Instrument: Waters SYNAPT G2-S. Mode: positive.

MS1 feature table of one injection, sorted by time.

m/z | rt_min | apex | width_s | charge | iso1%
157.132 | 5.82 | 1.1e2 | 6 | - | -
198.155 | 5.86 | 2.0e2 | 10 | - | -
132.098 | 5.86 | 1.6e2 | 7 | - | -
385.053 | 5.87 | 2.8e2 | 4 | - | -
240.982 | 5.87 | 2.6e2 | 14 | - | -
84.994 | 5.87 | 2.0e2 | 19 | - | -
219.052 | 5.87 | 1.5e2 | 6 | - | -
252.161 | 5.87 | 1.4e2 | 7 | - | -
187.139 | 5.87 | 1.2e2 | 5 | - | -
384.559 | 5.89 | 3.6e2 | 2 | - | -
334.215 | 5.89 | 2.7e2 | 6 | - | -
83.997 | 5.89 | 2.6e2 | 8 | - | -
158.009 | 5.89 | 2.0e2 | 12 | - | -
157.039 | 5.89 | 1.9e2 | 3 | - | -
192.156 | 5.89 | 1.5e2 | 6 | - | -
257.961 | 5.89 | 1.2e2 | 6 | - | -
171.145 | 5.91 | 3.4e2 | 8 | - | -
101.007 | 5.91 | 1.3e2 | 8 | - | -
410.018 | 5.91 | 1.2e2 | 4 | - | -
161.093 | 5.91 | 1.4e2 | 4 | - | -
280.093 | 5.92 | 4.1e2 | 4 | - | -
367.563 | 5.93 | 2.1e2 | 10 | - | -
403.525 | 5.95 | 2.2e2 | 4 | - | -
467.584 | 5.95 | 1.6e2 | 4 | - | -
170.126 | 5.96 | 2.6e2 | 10 | - | -
838.139 | 5.96 | 1.7e2 | 3 | - | -
341.084 | 5.96 | 1.7e2 | 8 | - | -
217.100 | 5.96 | 1.3e2 | 5 | - | -
157.971 | 5.97 | 2.3e2 | 7 | - | -
193.127 | 5.97 | 2.2e2 | 6 | - | -
338.958 | 5.97 | 1.5e2 | 16 | - | -
215.172 | 5.98 | 1.3e2 | 4 | - | -
429.032 | 5.98 | 1.1e2 | 6 | - | -
139.047 | 5.99 | 1.0e2 | 9 | - | -
121.037 | 6.00 | 1.2e2 | 14 | - | -
210.106 | 6.01 | 1.9e2 | 9 | - | -
182.186 | 6.01 | 1.7e2 | 6 | - | -
150.109 | 6.03 | 3.9e2 | 19 | - | -
334.216 | 6.03 | 1.3e2 | 7 | - | -
183.109 | 6.07 | 3.1e2 | 8 | - | -
283.165 | 6.07 | 1.7e2 | 5 | - | -
214.947 | 6.08 | 1.9e2 | 3 | - | -
136.928 | 6.08 | 1.8e2 | 7 | - | -
429.025 | 6.08 | 1.7e2 | 13 | - | -
517.684 | 6.08 | 1.7e2 | 13 | - | -
161.092 | 6.08 | 1.6e2 | 12 | - | -
349.175 | 6.10 | 2.7e2 | 4 | - | -
577.189 | 6.10 | 2.1e2 | 3 | - | -
143.114 | 6.10 | 1.1e2 | 3 | - | -
197.124 | 6.11 | 2.0e2 | 6 | - | -
159.054 | 6.11 | 1.3e2 | 8 | - | -
99.976 | 6.12 | 2.9e2 | 11 | - | -
84.993 | 6.12 | 8.0e1 | 5 | - | -
101.006 | 6.14 | 1.7e2 | 10 | - | -
132.098 | 6.14 | 1.4e2 | 12 | - | -
239.170 | 6.14 | 1.4e2 | 10 | - | -
178.130 | 6.15 | 1.5e2 | 10 | - | -
157.039 | 6.15 | 1.3e2 | 11 | - | -
283.169 | 6.15 | 8.5e1 | 5 | - | -
181.104 | 6.17 | 1.3e2 | 10 | - | -
344.217 | 6.17 | 1.2e2 | 4 | - | -
199.177 | 6.17 | 9.8e1 | 7 | - | -
122.058 | 6.17 | 8.8e1 | 7 | - | -
111.089 | 6.17 | 3.3e2 | 27 | - | -
128.951 | 6.17 | 3.0e2 | 15 | - | -
215.123 | 6.17 | 1.4e2 | 6 | - | -
510.674 | 6.17 | 1.3e2 | 4 | 2 | 74
214.951 | 6.19 | 2.1e2 | 14 | - | -
240.980 | 6.20 | 2.4e2 | 12 | - | -
182.185 | 6.21 | 1.4e2 | 9 | - | -
410.011 | 6.21 | 9.0e1 | 11 | - | -
423.209 | 6.23 | 1.0e2 | 5 | - | -
507.990 | 6.24 | 3.8e2 | 7 | - | -
850.139 | 6.27 | 2.2e2 | 10 | - | -
219.051 | 6.27 | 2.2e2 | 7 | - | -
177.107 | 6.27 | 1.2e2 | 6 | - | -
906.175 | 6.28 | 3.0e2 | 6 | - | -
499.598 | 6.28 | 1.2e2 | 14 | - | -
261.120 | 6.30 | 2.9e2 | 6 | - | -
348.230 | 6.30 | 2.5e2 | 6 | - | -
339.221 | 6.30 | 1.8e2 | 12 | - | -
338.960 | 6.30 | 2.6e2 | 8 | - | -
453.587 | 6.32 | 4.2e2 | 6 | - | -
155.972 | 6.32 | 1.0e2 | 12 | - | -
518.182 | 6.33 | 1.9e2 | 6 | - | -
149.021 | 6.34 | 3.9e2 | 5 | - | -
262.975 | 6.34 | 8.7e1 | 4 | - | -
139.120 | 6.35 | 2.3e2 | 8 | - | -
157.039 | 6.35 | 2.0e2 | 19 | - | -
215.121 | 6.35 | 1.3e2 | 7 | - | -
338.235 | 6.37 | 2.7e2 | 6 | - | -
354.230 | 6.38 | 2.3e2 | 9 | - | -
769.097 | 6.40 | 4.3e2 | 4 | - | -
312.219 | 6.40 | 3.9e2 | 4 | - | -
349.173 | 6.40 | 2.0e2 | 10 | - | -
159.967 | 6.40 | 9.6e1 | 10 | - | -
388.243 | 6.43 | 3.7e2 | 4 | - | -
214.949 | 6.43 | 3.3e2 | 14 | - | -
83.998 | 6.43 | 1.9e2 | 4 | - | -
125.023 | 6.43 | 1.8e2 | 11 | - | -
195.119 | 6.43 | 1.5e2 | 6 | - | -
338.957 | 6.43 | 8.4e1 | 8 | - | -
287.073 | 6.43 | 2.2e2 | 12 | - | -
393.200 | 6.43 | 1.5e2 | 8 | - | -
142.032 | 6.43 | 1.5e2 | 13 | - | -
240.982 | 6.44 | 2.2e2 | 18 | - | -
136.929 | 6.44 | 1.7e2 | 9 | - | -
371.222 | 6.47 | 3.8e2 | 5 | 1 | 30
334.215 | 6.47 | 1.6e2 | 11 | - | -
453.590 | 6.48 | 1.4e2 | 6 | - | -
135.041 | 6.49 | 1.1e2 | 10 | - | -
187.121 | 6.51 | 1.9e2 | 12 | - | -
139.046 | 6.51 | 1.2e2 | 7 | - | -
271.198 | 6.51 | 3.0e2 | 10 | - | -
759.210 | 6.51 | 1.8e2 | 7 | - | -
770.098 | 6.51 | 1.8e2 | 6 | - | -
98.959 | 6.51 | 1.3e2 | 13 | - | -
480.593 | 6.51 | 1.2e2 | 4 | - | -
171.146 | 6.53 | 2.9e2 | 10 | - | -
150.111 | 6.53 | 2.4e2 | 12 | - | -
159.056 | 6.53 | 1.5e2 | 7 | - | -
156.962 | 6.53 | 1.2e2 | 9 | - | -
183.107 | 6.54 | 3.5e2 | 6 | - | -
287.073 | 6.54 | 3.2e2 | 4 | - | -
271.192 | 6.54 | 2.3e2 | 14 | - | -
281.091 | 6.54 | 1.1e2 | 7 | - | -
962.189 | 6.55 | 4.2e2 | 7 | - | -
769.106 | 6.55 | 3.2e2 | 26 | - | -
126.019 | 6.55 | 1.9e2 | 28 | - | -
492.585 | 6.55 | 1.4e2 | 6 | - | -
508.606 | 6.57 | 3.4e2 | 11 | - | -
158.009 | 6.57 | 2.5e2 | 13 | - | -
852.153 | 6.57 | 1.9e2 | 11 | - | -
371.217 | 6.58 | 3.5e2 | 11 | - | -
426.583 | 6.58 | 2.5e2 | 13 | - | -
214.946 | 6.59 | 1.7e2 | 6 | - | -
198.971 | 6.59 | 1.4e2 | 16 | - | -
770.103 | 6.61 | 1.3e2 | 10 | - | -
161.092 | 6.61 | 1.2e2 | 8 | - | -
111.089 | 6.61 | 3.3e2 | 8 | - | -
366.130 | 6.61 | 1.7e2 | 12 | - | -
199.176 | 6.61 | 1.5e2 | 32 | - | -
122.057 | 6.61 | 1.0e2 | 5 | - | -
179.113 | 6.62 | 2.0e2 | 8 | - | -
139.120 | 6.62 | 1.6e2 | 9 | - | -
403.526 | 6.62 | 1.6e2 | 8 | - | -
183.109 | 6.65 | 3.6e2 | 11 | - | -
472.596 | 6.65 | 2.2e2 | 9 | - | -
411.186 | 6.68 | 2.4e2 | 6 | - | -
99.976 | 6.68 | 1.8e2 | 17 | - | -
467.235 | 6.68 | 9.0e1 | 9 | - | -
478.556 | 6.69 | 2.6e2 | 7 | - | -
429.026 | 6.69 | 2.5e2 | 6 | - | -
327.193 | 6.69 | 1.6e2 | 6 | - | -
132.098 | 6.69 | 1.2e2 | 9 | - | -
371.219 | 6.72 | 3.8e2 | 7 | - | -
170.126 | 6.72 | 1.3e2 | 3 | - | -
253.186 | 6.72 | 1.2e2 | 4 | - | -
886.172 | 6.72 | 2.1e2 | 5 | - | -
380.108 | 6.72 | 1.8e2 | 4 | - | -
437.223 | 6.72 | 1.7e2 | 5 | - | -
276.047 | 6.72 | 1.4e2 | 6 | - | -
415.242 | 6.74 | 3.8e2 | 6 | - | -
83.998 | 6.74 | 1.3e2 | 5 | - | -
172.941 | 6.75 | 2.1e2 | 5 | - | -
481.604 | 6.75 | 1.5e2 | 8 | - | -
102.966 | 6.76 | 2.8e2 | 11 | - | -
410.017 | 6.76 | 2.6e2 | 7 | - | -
388.245 | 6.76 | 2.5e2 | 9 | - | -
886.140 | 6.76 | 2.4e2 | 12 | - | -
573.631 | 6.76 | 2.3e2 | 7 | - | -
413.254 | 6.76 | 1.1e2 | 10 | - | -
427.116 | 6.78 | 1.6e2 | 5 | - | -
219.053 | 6.78 | 1.5e2 | 16 | - | -
197.123 | 6.79 | 2.6e2 | 12 | - | -
515.612 | 6.82 | 3.7e2 | 11 | 2 | 47
204.081 | 6.82 | 1.8e2 | 5 | - | -
99.977 | 6.82 | 1.8e2 | 12 | - | -
170.093 | 6.82 | 1.6e2 | 11 | - | -
564.629 | 6.82 | 1.5e2 | 7 | - | -
365.095 | 6.82 | 1.3e2 | 6 | - | -
187.140 | 6.83 | 2.4e2 | 7 | - | -
126.019 | 6.83 | 1.8e2 | 12 | - | -
261.122 | 6.86 | 2.5e2 | 17 | - | -
380.111 | 6.89 | 2.5e2 | 8 | - | -
517.684 | 6.89 | 2.2e2 | 10 | - | -
366.131 | 6.89 | 1.9e2 | 8 | - | -
139.047 | 6.89 | 1.1e2 | 12 | - | -
393.222 | 6.89 | 1.0e2 | 6 | - | -
415.240 | 6.90 | 2.4e2 | 8 | - | -
170.125 | 6.90 | 2.3e2 | 13 | - | -
337.203 | 6.90 | 1.7e2 | 7 | - | -
172.938 | 6.92 | 2.0e2 | 17 | - | -
395.241 | 6.93 | 3.5e2 | 17 | - | -
459.269 | 6.93 | 2.6e2 | 7 | - | -
550.331 | 6.95 | 2.1e2 | 5 | - | -
466.594 | 6.96 | 3.0e2 | 6 | 2 | 58
240.982 | 6.97 | 2.9e2 | 23 | - | -
128.951 | 6.97 | 2.4e2 | 4 | - | -
98.960 | 6.97 | 1.1e2 | 6 | - | -
